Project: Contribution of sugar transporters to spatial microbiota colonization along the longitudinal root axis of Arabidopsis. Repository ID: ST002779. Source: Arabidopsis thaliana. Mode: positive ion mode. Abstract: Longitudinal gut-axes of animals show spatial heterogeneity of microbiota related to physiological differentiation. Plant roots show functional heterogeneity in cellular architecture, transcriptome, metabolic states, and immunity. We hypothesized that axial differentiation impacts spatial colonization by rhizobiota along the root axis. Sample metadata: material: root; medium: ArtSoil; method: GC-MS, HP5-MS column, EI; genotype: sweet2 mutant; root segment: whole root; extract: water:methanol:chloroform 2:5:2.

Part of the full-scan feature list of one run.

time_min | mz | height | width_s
14.75 | 84.0 | 6.1e3 | 3
14.75 | 196.1 | 5.8e3 | 2
14.75 | 152.0 | 5.1e3 | 2
14.75 | 272.1 | 4.3e3 | 2
14.75 | 249.1 | 3.7e3 | 2
14.75 | 379.1 | 3.5e3 | 2
14.75 | 110.0 | 3.4e3 | 3
14.75 | 351.1 | 3.0e3 | 2
14.75 | 68.0 | 3.0e3 | 3
14.75 | 182.0 | 3.0e3 | 3
14.75 | 363.2 | 3.0e3 | 2
14.75 | 405.1 | 2.7e3 | 3
14.75 | 421.2 | 2.6e3 | 2
14.75 | 145.0 | 2.5e4 | 2
14.75 | 172.1 | 2.5e4 | 3
14.75 | 243.1 | 2.5e4 | 2
14.75 | 464.2 | 2.4e4 | 2
14.75 | 215.1 | 2.3e4 | 2
14.75 | 247.1 | 2.1e4 | 2
14.75 | 116.1 | 2.1e4 | 2
14.75 | 279.1 | 2.1e4 | 2
14.75 | 202.1 | 2.0e4 | 3
14.75 | 83.0 | 2.0e4 | 3
14.75 | 344.2 | 2.0e4 | 2
14.75 | 128.1 | 2.0e4 | 2
14.75 | 256.1 | 1.9e4 | 2
14.75 | 245.1 | 1.9e4 | 2
14.75 | 302.1 | 1.7e4 | 2
14.75 | 127.0 | 1.6e4 | 3
14.75 | 333.1 | 1.6e4 | 2
14.75 | 132.1 | 1.5e4 | 3
14.75 | 390.2 | 1.5e4 | 2
14.75 | 268.1 | 1.4e4 | 2
14.75 | 358.2 | 1.4e4 | 2
14.75 | 345.2 | 1.3e4 | 2
14.75 | 169.0 | 1.2e4 | 2
14.75 | 228.1 | 1.2e4 | 2
14.75 | 242.1 | 1.2e4 | 2
14.75 | 304.1 | 1.2e4 | 2
14.75 | 113.0 | 1.1e4 | 3
14.75 | 188.1 | 1.1e4 | 3
14.75 | 82.0 | 1.1e4 | 2
14.75 | 259.1 | 1.0e4 | 3
14.75 | 187.1 | 1.0e4 | 2
14.75 | 448.2 | 1.0e4 | 2
14.75 | 214.1 | 9.9e3 | 2
14.75 | 336.1 | 9.4e3 | 2
14.75 | 240.1 | 9.3e3 | 2
14.75 | 261.1 | 9.0e3 | 2
14.75 | 290.1 | 8.8e3 | 2
14.75 | 86.0 | 8.1e3 | 3
14.75 | 87.0 | 8.1e3 | 2
14.75 | 248.1 | 7.9e3 | 2
14.75 | 303.1 | 7.7e3 | 2
14.75 | 141.0 | 7.5e3 | 2
14.75 | 389.2 | 7.5e3 | 2
14.75 | 168.0 | 6.7e3 | 2
14.75 | 271.1 | 6.7e3 | 2
14.75 | 70.0 | 6.3e3 | 3
14.75 | 316.1 | 6.3e3 | 2
14.75 | 346.1 | 6.1e3 | 2
14.75 | 67.0 | 6.0e3 | 3
14.75 | 257.1 | 5.8e3 | 3
14.75 | 360.1 | 5.8e3 | 2
14.75 | 286.1 | 5.8e3 | 2
14.75 | 71.1 | 5.7e3 | 2
14.75 | 241.1 | 5.6e3 | 3
14.75 | 61.0 | 5.5e3 | 3
14.75 | 342.1 | 5.5e3 | 2
14.75 | 393.2 | 5.2e3 | 2
14.75 | 97.0 | 5.1e3 | 3
14.75 | 350.1 | 4.9e3 | 2
14.75 | 254.1 | 4.7e3 | 2
14.75 | 140.1 | 4.7e3 | 2
14.75 | 328.1 | 4.5e3 | 2
14.75 | 112.0 | 4.4e3 | 3
14.75 | 288.1 | 4.4e3 | 2
14.75 | 107.0 | 4.4e3 | 3
14.75 | 420.2 | 4.3e3 | 2
14.75 | 111.0 | 4.3e3 | 2
14.75 | 185.0 | 4.2e3 | 3
14.75 | 555.3 | 4.1e3 | 2
14.75 | 258.1 | 4.0e3 | 3
14.75 | 347.1 | 3.8e3 | 3
14.75 | 523.3 | 3.7e3 | 2
14.75 | 98.0 | 3.6e3 | 3
14.75 | 335.1 | 3.5e3 | 3
14.75 | 315.1 | 3.3e3 | 2
14.75 | 381.1 | 3.2e3 | 2
14.75 | 314.1 | 3.2e3 | 2
14.75 | 237.1 | 3.2e3 | 3
14.75 | 348.1 | 2.7e3 | 2
14.75 | 556.3 | 2.5e3 | 2
14.76 | 466.3 | 2.5e4 | 2
14.76 | 332.2 | 2.0e4 | 2
14.76 | 330.1 | 1.1e4 | 2
14.76 | 334.1 | 8.2e3 | 2
14.76 | 155.0 | 7.0e3 | 3
14.76 | 554.3 | 6.8e3 | 2
14.76 | 85.0 | 6.1e3 | 3
14.76 | 198.1 | 5.9e3 | 2
14.76 | 422.2 | 5.8e3 | 2
14.76 | 66.0 | 4.9e3 | 5
14.76 | 480.3 | 4.8e3 | 2
14.76 | 180.0 | 4.6e3 | 2
14.76 | 409.1 | 2.9e3 | 2
14.76 | 289.1 | 2.9e3 | 2
14.80 | 435.2 | 4.9e3 | 2
14.80 | 128.1 | 2.3e4 | 2
14.80 | 200.1 | 1.4e4 | 2
14.80 | 228.1 | 1.2e4 | 2
14.80 | 146.1 | 6.0e3 | 3
14.80 | 140.0 | 5.1e3 | 2
14.81 | 434.3 | 8.5e3 | 2
14.81 | 329.2 | 7.6e3 | 2
14.81 | 330.1 | 4.8e3 | 2
14.81 | 272.1 | 3.4e3 | 2
14.81 | 419.2 | 3.0e3 | 2
14.81 | 429.2 | 5.6e3 | 2
14.81 | 518.3 | 1.9e4 | 2
14.81 | 428.2 | 1.2e4 | 2
14.81 | 403.2 | 8.7e3 | 2
14.81 | 273.1 | 7.1e3 | 2
14.81 | 503.2 | 3.3e3 | 2
14.81 | 357.1 | 3.5e3 | 2
14.81 | 430.2 | 2.7e3 | 2
14.81 | 302.1 | 2.5e3 | 3
14.82 | 303.1 | 9.6e3 | 2
14.82 | 257.1 | 3.6e3 | 2
14.82 | 238.0 | 3.5e3 | 2
14.82 | 356.1 | 4.7e3 | 2
14.82 | 182.0 | 3.1e3 | 2
14.82 | 153.1 | 2.9e3 | 2
14.82 | 185.0 | 2.9e3 | 3
14.82 | 226.1 | 2.7e3 | 2
14.83 | 406.2 | 3.4e3 | 2
14.83 | 110.0 | 6.0e3 | 2
14.83 | 361.1 | 3.2e3 | 2
14.88 | 299.2 | 1.3e4 | 2
14.88 | 132.0 | 5.9e3 | 4
14.90 | 324.1 | 6.2e3 | 2
14.90 | 249.1 | 2.5e3 | 2
14.90 | 293.1 | 1.0e4 | 2
14.90 | 294.1 | 4.2e3 | 2
14.90 | 232.1 | 6.4e3 | 2
14.90 | 142.0 | 4.0e3 | 3
14.91 | 131.0 | 2.3e4 | 2
14.91 | 235.1 | 2.2e4 | 2
14.91 | 130.0 | 1.9e4 | 2
14.91 | 190.1 | 1.8e4 | 2
14.91 | 163.0 | 1.5e4 | 2
14.91 | 214.1 | 1.3e4 | 2
14.91 | 102.1 | 8.0e3 | 2
14.91 | 243.1 | 7.9e3 | 2
14.91 | 273.1 | 6.3e3 | 2
14.91 | 365.2 | 5.6e3 | 2
14.91 | 279.1 | 5.3e3 | 2
14.91 | 347.1 | 5.2e3 | 2
14.91 | 145.0 | 5.1e3 | 3
14.91 | 374.1 | 4.5e3 | 2
14.91 | 259.1 | 4.4e3 | 2
14.91 | 275.1 | 4.1e3 | 2
14.91 | 128.1 | 4.0e3 | 3
14.91 | 270.1 | 3.9e3 | 2
14.91 | 178.0 | 3.4e3 | 2
14.91 | 106.0 | 2.9e3 | 2
14.91 | 96.0 | 2.9e3 | 3
14.91 | 480.3 | 2.7e3 | 2
14.91 | 305.1 | 2.5e4 | 2
14.91 | 230.1 | 2.2e4 | 2
14.91 | 201.1 | 2.0e4 | 2
14.91 | 231.1 | 1.5e4 | 2
14.91 | 221.1 | 1.5e4 | 2
14.91 | 177.1 | 1.4e4 | 2
14.91 | 234.1 | 1.3e4 | 2
14.91 | 268.1 | 1.2e4 | 2
14.91 | 143.0 | 1.2e4 | 2
14.91 | 306.1 | 1.1e4 | 2
14.91 | 376.2 | 1.1e4 | 2
14.91 | 101.0 | 1.1e4 | 2
14.91 | 278.1 | 1.1e4 | 2
14.91 | 203.1 | 1.1e4 | 2
14.91 | 274.1 | 1.0e4 | 2
14.91 | 186.0 | 1.0e4 | 2
14.91 | 300.1 | 8.9e3 | 3
14.91 | 337.2 | 8.7e3 | 2
14.91 | 172.1 | 8.2e3 | 2
14.91 | 173.0 | 7.6e3 | 2
14.91 | 175.0 | 7.5e3 | 2
14.91 | 246.1 | 7.4e3 | 2
14.91 | 244.1 | 7.2e3 | 2
14.91 | 242.1 | 6.9e3 | 2
14.91 | 169.0 | 6.8e3 | 2
14.91 | 245.1 | 6.7e3 | 2
14.91 | 83.0 | 6.6e3 | 2
14.91 | 116.0 | 5.9e3 | 2
14.91 | 247.1 | 5.8e3 | 2
14.91 | 216.1 | 5.7e3 | 2
14.91 | 269.1 | 5.6e3 | 2
14.91 | 215.1 | 5.4e3 | 2
